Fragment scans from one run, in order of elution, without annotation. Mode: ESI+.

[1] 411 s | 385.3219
56.9486:624  119.0847:647  155.0849:568  179.0805:556  188.8251:568  214.9022:659  233.0099:636  283.2137:602  315.1767:999  318.2042:647  327.1594:647  337.1885:556  348.2919:829  352.1966:568

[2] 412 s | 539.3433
406.2225:134  407.2240:149  421.2390:406  422.2482:132  434.2447:391  435.2534:804  436.2556:446  437.2613:104  451.2514:169  479.2389:166  507.2739:999  508.2773:362  509.2850:122  536.3547:213

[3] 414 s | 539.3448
421.2380:526  422.2412:175  434.2466:368  435.2537:784  436.2572:324  437.2622:90  448.2602:107  451.2488:180  463.2844:173  479.2427:110  494.2665:201  507.2747:999  508.2776:460  536.3355:110

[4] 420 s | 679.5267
133.1119:658  149.1012:669  184.0775:615  196.1353:625  223.1279:658  230.9635:713  351.2522:999  519.1997:724  524.2330:680  553.2460:823  554.2499:823  582.2419:988  583.2441:779  649.4743:724

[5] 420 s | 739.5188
139.1207:336  234.1173:326  253.1019:331  288.1535:393  294.1826:336  339.1900:403  370.2082:999  371.2105:352  375.2663:342  389.2657:316  615.7385:383  626.3680:771  627.3834:621  737.5064:352

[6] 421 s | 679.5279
161.1356:153  331.2045:158  344.2266:164  351.2482:999  352.2575:398  468.2650:153  504.2498:158  523.2294:169  567.2112:320  568.6627:188  582.2474:306  587.2356:167  649.4542:306  677.4396:175

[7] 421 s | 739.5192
120.0857:165  200.1196:175  227.7506:198  288.1562:185  317.2106:175  323.1828:172  355.1887:258  381.2069:172  389.2653:510  390.2627:175  421.2353:180  530.3363:322  626.3725:999  627.3755:438

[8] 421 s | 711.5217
229.0439:486  377.2286:791  381.2060:539  383.1498:625  384.1750:495  389.2604:504  453.1520:478  619.1656:486  633.3593:539  647.4086:747  679.4358:999  680.4367:660  681.4667:669  708.4346:625

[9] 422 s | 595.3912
201.0441:693  211.0681:611  225.1391:623  247.1219:682  317.2119:564  343.2046:587  346.1716:564  352.2485:564  353.2391:611  490.2617:623  507.3081:587  539.7388:599  550.2632:999  593.2699:646

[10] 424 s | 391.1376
373.2114:62  388.2508:44  389.2657:999

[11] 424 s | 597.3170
450.2761:243  465.2284:284  466.2321:233  479.2394:208  491.2121:326  493.2469:227  503.2386:999  504.2471:268  521.2552:651  538.2566:252  553.2829:265  554.2940:211  565.2508:204  595.3885:262

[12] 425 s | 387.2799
110.9936:699  132.9858:519  152.0612:519  189.0385:519  309.2082:579  321.1719:649  334.6971:529  341.1616:539  346.2534:589  364.9985:589  369.1274:999  385.2282:549  385.2654:659  385.2955:839

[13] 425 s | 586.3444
186.1058:451  203.0785:361  205.1252:935  206.0778:419  206.1320:380  245.1158:496  250.1057:619  250.1823:380  251.7743:354  359.1801:999  360.1851:509  364.1800:748  380.1915:367  584.3320:374

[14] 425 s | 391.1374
111.1237:75  166.0306:65  275.1599:64  282.9091:113  284.2094:65  313.2148:72  321.1949:69  322.2765:61  333.2028:73  336.7503:68  345.7575:73  357.2458:71  370.1958:101  389.2650:999

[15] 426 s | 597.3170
422.2464:245  451.2172:217  465.2195:226  476.2563:217  503.2461:999  504.2415:396  520.1271:270  521.2494:779  537.2454:308  538.2614:239  553.2754:308  554.2767:251  566.2540:248  595.3698:456

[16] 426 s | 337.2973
125.1300:799  131.0786:899  145.0706:999  156.9968:916  161.1434:933  163.0311:783  165.1701:982  207.1014:766  254.2149:733  259.2821:982  278.0894:866  293.2111:716  298.1664:916  324.1536:899

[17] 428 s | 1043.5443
395.1613:907  409.1794:700  481.1951:896  485.1980:655  486.2054:804  495.2117:700  581.2555:780  639.2784:861  671.2803:689  743.3011:712  753.3405:999  939.4300:884  940.4183:666  972.4383:712

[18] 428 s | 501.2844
157.1036:104  159.1131:90  161.1328:90  173.0943:108  321.1800:347  322.1886:133  339.1860:78  353.2082:177  381.1993:785  382.2072:219  413.2268:254  441.2216:999  442.2257:293  443.2271:146

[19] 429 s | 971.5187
101.0630:604  299.1012:864  409.1922:926  495.2177:999  509.2406:604  568.2394:791  581.2485:583  595.2950:666  596.2759:676  671.2763:999  695.3116:906  757.3303:874  867.4125:687  892.2723:614

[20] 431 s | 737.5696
109.1086:440  149.0945:432  226.9532:432  295.1917:417  339.1398:637  348.2905:519  374.2521:425  389.2660:999  428.2150:747  461.1972:425  503.1931:464  662.3665:440  707.5005:503  708.5114:464

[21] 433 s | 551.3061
161.0174:313  260.0651:361  274.1479:313  278.1335:746  461.2385:325  488.2384:349  505.2622:674  522.2272:331  523.2715:999  524.2779:343  533.2547:860  548.3340:313  549.2509:379  549.3401:512

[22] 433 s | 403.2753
143.0857:649  162.0292:699  257.1272:649  260.2224:624  281.1650:837  291.1603:674  295.0616:674  297.2056:637  302.2451:774  303.0946:637  304.2461:612  314.2201:762  400.7386:724  401.2132:999

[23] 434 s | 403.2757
129.0189:335  234.0874:375  251.1812:328  253.9867:342  289.1565:436  294.9315:355  302.2535:328  324.6593:348  339.2570:409  346.2280:328  357.1747:362  364.6912:382  401.2214:556  401.2665:999

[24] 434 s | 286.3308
107.0889:473  114.0868:392  133.0273:375  176.0057:383  177.0899:437  187.0085:375  201.1209:339  246.1473:508  246.2035:401  267.1151:500  269.2225:571  284.2739:348  284.3003:455  284.3271:999

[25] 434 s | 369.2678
120.1035:721  140.1394:632  165.0935:658  220.1419:670  227.0759:632  289.2106:683  293.2225:594  300.2288:607  303.2572:632  338.1216:645  339.3010:620  350.1757:582  357.1145:670  367.2810:999

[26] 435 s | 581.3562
421.2402:553  422.2432:436  436.2555:108  465.2266:129  476.2518:137  479.2418:262  480.2473:104  493.2582:291  494.2674:887  495.2706:326  507.2701:177  552.2663:100  553.2802:999  554.2819:381

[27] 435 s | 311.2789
60.0616:232  123.1235:223  124.1215:237  125.1302:241  173.1370:237  175.1224:284  185.0650:313  208.0983:294  250.1320:251  267.1404:227  283.0870:237  308.7416:223  309.2442:999  309.3003:232

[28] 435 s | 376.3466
131.0857:441  135.9400:433  145.0157:345  159.1238:382  161.0552:345  179.0659:455  189.1621:367  259.2344:404  264.2832:352  269.2239:389  287.2376:492  361.2599:433  374.2377:889  374.3011:999

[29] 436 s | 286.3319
133.1059:410  163.1508:526  171.1290:446  184.0646:446  186.0844:392  209.1129:535  215.1128:419  221.2241:384  223.1649:401  250.1824:419  263.0907:544  268.2995:473  284.2837:509  284.3265:999

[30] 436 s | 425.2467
201.1746:349  207.0617:318  275.7417:349  277.2507:318  281.1325:343  288.9250:349  311.2542:462  334.6978:312  365.1929:999  374.7556:324  375.6615:331  417.1013:318  422.1893:381  423.2326:537

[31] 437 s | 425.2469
207.0576:351  216.0890:263  265.1901:375  271.1556:302  281.1383:531  299.7294:283  311.2519:702  345.1295:283  365.1883:999  366.1917:341  408.3402:317  414.0669:365  422.7542:268  423.2364:400

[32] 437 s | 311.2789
110.1067:487  117.9432:395  137.0935:436  150.1388:411  157.1044:386  160.1298:361  236.7653:395  248.1407:512  279.2296:395  291.2767:395  300.7122:361  308.7495:999  309.2148:445  309.2446:361

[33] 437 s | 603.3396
138.1441:246  185.1274:237  297.1679:297  312.2600:256  376.3182:242  398.7214:232  431.1804:260  443.2218:302  512.2471:251  515.2394:999  516.2434:483  529.2549:376  559.3020:339  601.3743:316

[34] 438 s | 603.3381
178.0501:269  305.1702:269  313.1837:389  353.0570:274  403.1526:307  410.2058:283  457.2341:274  493.2585:355  515.2388:999  516.2416:571  517.2488:648  555.7867:283  601.3092:312  601.3814:322

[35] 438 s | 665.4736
125.0968:312  220.9283:281  362.2008:999  363.2109:297  369.2419:401  385.2377:338  425.2178:458  435.2770:328  453.3230:317  637.3602:291  644.4290:281  662.3099:281  663.3729:343  663.4548:328

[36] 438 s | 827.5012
282.1403:46  365.1953:142  425.2139:999  426.2130:228  427.2143:45

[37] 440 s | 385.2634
187.1147:43  257.1495:125  258.1554:84  297.1812:49  298.1913:232  315.1828:64  327.1902:63  338.1841:70  339.1927:999  340.1952:150  367.2249:163  368.3481:105

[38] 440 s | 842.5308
159.1222:862  243.2241:643  324.0644:629  351.1522:712  367.2065:657  385.2269:862  425.2063:876  459.2744:821  483.2115:685  517.2890:629  606.2507:643  771.4519:999  834.3577:671  840.9299:671

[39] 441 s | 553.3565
133.1077:96  220.1567:94  396.2609:94  435.2434:119  450.2395:105  461.2314:99  463.2100:181  478.2283:102  507.2704:168  508.2794:88  523.2823:107  524.2916:123  534.2682:99  551.2626:999

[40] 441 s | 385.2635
204.1086:73  217.1192:72  257.1479:77  258.1615:114  298.1873:142  314.1831:72  327.1870:144  338.1807:87  339.1923:999  340.1946:318  341.2010:89  353.3294:99  367.2214:248  368.3538:117

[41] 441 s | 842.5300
220.0738:481  331.2003:452  367.2138:490  396.2526:490  458.2382:615  485.0677:500  583.3607:490  588.3947:471  689.4034:490  703.8169:481  734.3148:509  737.4918:615  770.4346:999  771.4522:759

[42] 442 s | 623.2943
199.1432:495  289.1529:467  323.1941:477  430.8985:458  489.2055:486  501.2238:999  502.2338:916  531.2073:559  547.2280:568  549.2018:477  563.2226:651  587.2296:477  593.2486:477  620.4490:926

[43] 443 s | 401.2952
119.0807:688  147.0819:491  187.0441:606  189.1268:589  204.1470:827  213.1593:712  234.0908:655  270.0968:442  334.1813:532  350.2023:467  380.7042:549  383.2221:450  387.1763:540  399.3088:999

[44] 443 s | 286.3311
119.0851:593  124.9901:488  181.0986:488  186.1117:616  197.1304:500  199.0913:534  209.1074:604  223.1466:476  230.1153:720  239.0400:511  248.2567:523  284.0860:465  284.2876:465  284.3307:999

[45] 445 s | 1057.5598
204.0076:766  237.1085:670  289.1603:766  571.2340:889  595.2721:862  658.2817:670  667.3651:875  671.3005:725  681.3116:985  695.3106:999  743.4484:670  744.4529:711  767.3468:807  1054.6008:711

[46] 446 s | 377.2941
131.0813:189  143.0882:175  157.0945:171  160.1147:168  169.1045:168  180.0796:168  197.1193:200  207.9780:178  223.0694:200  231.0795:171  243.0973:178  250.8537:178  321.6547:207  375.2520:999

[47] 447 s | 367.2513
151.0233:657  181.0214:809  191.0067:645  238.1031:607  249.1613:645  249.2210:632  250.2337:645  313.8590:619  327.2536:695  328.1521:607  343.1885:607  349.2914:632  365.1366:999  365.2631:619

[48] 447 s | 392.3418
179.1210:200  221.1741:999  222.1800:206  236.1589:329  248.1978:271  250.1778:274  259.2022:180  290.2112:332  291.2190:174  307.1980:193  347.3061:261  374.3045:593  375.3110:216  390.2242:210

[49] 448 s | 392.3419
150.0920:149  177.1265:158  178.1185:136  220.1653:250  221.1749:999  222.1798:328  236.1595:563  249.2088:136  250.1760:626  251.1780:110  276.1939:144  290.2069:335  374.3030:486  375.3074:231

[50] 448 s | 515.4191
129.0748:75  195.1211:86  224.2006:115  253.0791:84  262.0592:78  263.1945:78  292.1702:91  330.9660:80  402.2387:80  402.2963:999  403.3012:529  404.3018:89  446.8721:83  513.1355:87

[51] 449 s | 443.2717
145.1007:202  207.0635:110  208.1294:162  266.1831:118  323.1954:955  324.2008:291  325.1983:122  355.2223:219  383.2169:999  384.2246:325  385.2218:110  398.3061:135  441.2147:120  441.3303:124

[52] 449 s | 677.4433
301.1890:301  319.2202:398  341.2387:377  357.2245:331  385.2373:321  392.3140:398  413.2159:382  507.2949:362  523.2629:999  524.2534:316  535.2972:454  537.3105:316  641.2208:311  659.3900:469

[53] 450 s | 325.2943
131.0843:315  143.0859:505  157.1007:410  171.1127:440  195.1121:642  210.1597:321  238.1645:315  247.1690:494  251.2377:428  259.1777:351  263.1805:559  278.1638:380  281.1836:999  307.2218:327

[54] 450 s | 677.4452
257.1036:376  259.1339:370  319.2228:811  385.2377:782  399.2059:664  413.2270:435  427.2123:411  505.2833:365  513.2693:582  523.2573:999  524.2537:635  659.3802:594  674.3772:458  675.4466:453

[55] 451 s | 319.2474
105.0742:161  131.0832:161  145.1026:119  149.0963:176  161.1354:147  169.1035:162  183.1149:293  187.1418:140  201.1274:193  241.1913:117  267.2101:347  275.1989:171  285.2201:409  317.2473:999

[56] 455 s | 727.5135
229.0818:578  242.2083:999  250.1395:784  287.2220:676  306.2119:685  343.2204:823  361.2692:598  367.2242:989  374.3071:646  392.3094:617  408.3061:617  473.2644:588  474.4777:588  725.4319:607

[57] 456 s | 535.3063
204.1761:451  330.3083:563  375.7521:451  422.2405:548  461.2666:578  489.2147:751  489.2652:736  494.2709:451  507.2616:683  517.2209:473  517.2578:999  518.2123:421  518.2638:571  533.3489:601

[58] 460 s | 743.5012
273.1422:310  323.2031:145  339.1945:121  355.1912:221  365.2073:167  367.2173:113  370.2104:154  374.3043:390  381.2008:333  382.2148:169  396.2266:999  397.2290:212  715.4421:131  741.3907:106

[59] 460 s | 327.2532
105.0643:328  145.0571:321  171.1168:314  175.1127:314  183.1158:385  198.1580:371  229.0758:314  281.1947:392  282.2752:392  285.3262:428  296.2161:328  325.1848:350  325.2143:913  325.2695:999

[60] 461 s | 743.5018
231.1327:65  273.1451:284  274.1517:117  275.1555:70  365.2091:107  374.3026:211  375.3022:77  381.2019:392  382.2053:102  383.2123:66  389.2639:102  396.2255:999  397.2292:314  741.4600:77

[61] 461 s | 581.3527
185.1412:270  411.2123:310  421.2394:327  477.2277:345  494.2710:668  533.2573:314  535.2259:375  537.2375:519  551.2628:353  563.2162:463  563.2585:332  564.2380:842  579.2573:999  579.3798:319

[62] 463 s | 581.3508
205.1863:162  411.2374:197  422.2369:194  435.2071:224  476.2239:186  494.2761:189  545.2604:237  552.2930:210  553.2757:291  561.3614:159  564.2307:197  579.2580:999  579.3470:207  579.3937:232

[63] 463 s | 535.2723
171.0981:381  214.1598:402  239.1141:381  333.2109:417  336.1451:417  341.6669:366  348.1944:381  453.1458:366  485.1439:395  489.2237:726  502.2131:410  517.2274:848  518.2250:999  533.2873:510

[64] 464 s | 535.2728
165.0917:241  278.2436:318  318.1742:228  478.1885:241  489.2326:404  490.1920:265  490.2404:241  501.7895:245  502.2008:391  503.2021:302  517.2131:734  518.2250:999  530.7824:261  532.3287:232

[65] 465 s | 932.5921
209.0534:686  213.0723:671  279.1772:865  317.2071:790  320.1546:805  353.1817:656  398.2777:805  441.9015:805  453.1891:805  581.4043:671  596.2786:910  628.2260:686  742.3494:716  929.4423:999

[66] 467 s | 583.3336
279.2445:177  325.2122:195  325.2703:323  326.2173:150  421.2306:140  423.2195:190  477.2296:283  494.2553:138  535.2719:147  549.2435:167  555.2583:238  563.2623:211  564.2643:195  581.2803:999

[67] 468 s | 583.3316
325.2697:186  423.2192:228  424.2192:161  476.2146:176  477.2271:217  478.2397:122  493.2509:113  495.2275:115  496.2486:110  554.2894:131  555.2653:182  563.2625:160  564.2748:116  581.2808:999

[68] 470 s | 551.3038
251.1492:198  269.1300:207  435.2200:256  449.2432:263  460.2242:292  461.2299:287  463.2129:374  477.2662:468  479.2368:224  495.2845:265  523.2669:224  533.2523:999  534.2559:236  548.2429:205

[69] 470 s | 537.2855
408.1923:434  409.2466:409  421.1968:358  435.2196:464  436.2484:519  437.2242:358  449.1979:329  480.2034:320  481.2526:552  482.2642:451  508.2130:375  509.2481:999  510.2592:362  535.2416:548

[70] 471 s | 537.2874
409.2324:367  421.1996:431  435.2141:294  436.2256:230  437.2291:410  449.1925:545  450.2009:327  465.2630:292  481.2494:232  483.2811:209  491.2485:273  509.2509:999  510.2569:587  535.2302:352

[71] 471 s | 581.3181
421.2362:458  422.2413:441  423.2370:332  448.2218:284  476.2282:589  477.2301:523  506.2196:314  521.2415:454  531.2402:362  535.2630:410  553.2814:371  554.2772:327  563.2608:999  579.2593:580

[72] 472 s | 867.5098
371.1729:42  445.2193:999  445.7969:51  446.2202:218  447.2306:130  461.2086:45  514.3082:41  535.3348:42  751.4090:49  801.4739:47  865.3108:43

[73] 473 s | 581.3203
291.1098:250  421.2297:378  477.2237:332  478.1965:239  494.2659:567  507.2576:410  517.2228:253  534.2179:478  535.2457:253  549.2445:250  552.2679:278  555.2809:275  563.2628:999  564.2650:360

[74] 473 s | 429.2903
161.0960:257  164.1007:237  199.1421:257  203.1375:247  226.9512:237  265.1840:237  280.1652:237  290.1496:242  296.0817:262  328.1010:361  368.1627:277  405.3661:282  427.2391:252  427.2784:999

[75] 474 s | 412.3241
130.0175:80  173.1299:136  203.1065:89  244.1431:78  245.1130:83  245.1877:78  253.7375:78  254.0260:89  365.2785:85  376.3180:999  377.3194:347  378.3247:125  393.3224:148  410.2981:152

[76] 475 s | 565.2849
168.0792:253  239.1608:313  353.2155:249  364.2029:262  435.2239:258  475.2124:272  491.2103:286  501.2245:281  504.2231:244  521.2512:309  537.2487:617  562.3753:645  563.2255:999  563.2718:368

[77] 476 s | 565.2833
213.1337:557  251.0705:566  255.2163:566  299.1943:592  309.1490:999  309.2216:513  435.8401:530  501.2238:601  519.2293:672  520.2391:955  537.2428:583  549.2519:646  563.2358:672  563.3960:981

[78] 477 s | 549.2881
253.1389:179  293.1772:802  294.1800:381  295.1910:172  299.1948:999  311.1905:571  462.2318:233  476.2202:322  477.2243:223  522.2598:367  529.2260:242  531.2348:193  547.2356:715  547.4009:228

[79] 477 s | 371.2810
87.1197:79  113.0376:102  131.0853:129  189.1221:123  281.1864:85  293.0019:108  293.1813:132  302.2472:200  307.2081:85  329.2170:84  343.1632:82  354.2358:84  369.2396:999  369.2919:152

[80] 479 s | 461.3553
129.9815:536  230.1590:621  237.0455:609  295.2015:719  303.1729:597  307.2059:621  313.1963:585  327.1912:536  341.3265:597  350.7632:609  363.2512:999  391.2522:646  452.3392:597  458.3041:646

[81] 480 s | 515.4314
223.0487:182  231.1425:145  295.1922:219  313.2721:126  349.7719:99  350.2593:999  350.7564:513  351.2550:147  351.7632:187  352.2498:126  387.2393:267  388.2400:112  461.7339:104  466.1836:161

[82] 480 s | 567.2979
235.1345:239  421.2014:340  435.2134:274  450.2371:664  451.2343:239  466.2345:565  476.2218:313  477.2654:417  521.2451:360  523.2746:999  524.2655:486  549.2503:801  550.2486:277  565.3693:348

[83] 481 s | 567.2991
421.1999:357  450.2376:549  465.2288:325  477.2437:321  494.2615:315  495.2733:775  509.2148:351  521.2534:331  523.2728:999  524.2771:388  538.2609:289  539.2646:672  549.2493:872  550.2582:375

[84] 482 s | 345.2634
121.1009:283  131.0845:330  149.0928:302  177.0894:395  177.1282:260  206.0746:246  207.1424:283  213.0785:251  265.1950:265  283.2073:730  301.2161:999  313.2791:283  329.2484:432  343.2190:363

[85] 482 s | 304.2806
105.1134:309  109.1095:298  149.1292:292  177.1599:257  195.1386:280  201.1653:304  218.1047:257  227.1973:257  248.1294:257  259.2425:999  260.2450:590  273.1486:502  287.2425:304  302.2549:339

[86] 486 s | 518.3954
191.0979:67  212.9566:65  269.0754:81  302.7015:86  330.9239:80  332.3011:67  347.1605:69  358.1933:67  369.6704:74  407.2653:66  434.2587:73  446.3033:999  447.3052:409  448.3212:115

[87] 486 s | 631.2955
155.1011:653  226.9545:719  231.1412:653  287.1617:693  323.2036:666  345.2409:666  377.1698:693  430.3442:666  486.2819:853  572.2395:719  582.2252:999  587.2750:853  617.1526:666  629.3897:813

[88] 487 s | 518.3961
151.0874:93  153.0409:105  287.0878:94  297.1560:93  311.2540:96  322.1957:93  330.2113:93  336.6874:115  443.0457:94  446.3025:999  447.3053:442  448.3120:159  451.3239:115  508.9135:103

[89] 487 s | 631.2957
151.0703:320  159.1199:446  205.1360:313  244.0771:373  407.6634:413  460.2218:386  496.2074:353  497.1607:353  537.2254:999  540.2059:386  572.2328:773  581.2192:640  599.2364:320  629.3677:326

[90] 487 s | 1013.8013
446.3033:73  518.3605:999  519.3643:402  520.3652:107  609.2638:80

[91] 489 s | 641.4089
149.0952:699  151.0750:784  159.0871:999  240.1069:714  249.0864:756  265.0812:728  358.1328:728  402.7632:699  475.2935:756  534.7337:699  563.2653:699  588.4084:742  639.2220:742  639.3477:870

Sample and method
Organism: Cyanobacteria
Acquired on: maXis
Preparation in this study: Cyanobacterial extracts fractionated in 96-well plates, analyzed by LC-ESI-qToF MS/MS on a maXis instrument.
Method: LC-ESI-qToF MS/MS, maXis
Data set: Cyanobacteria
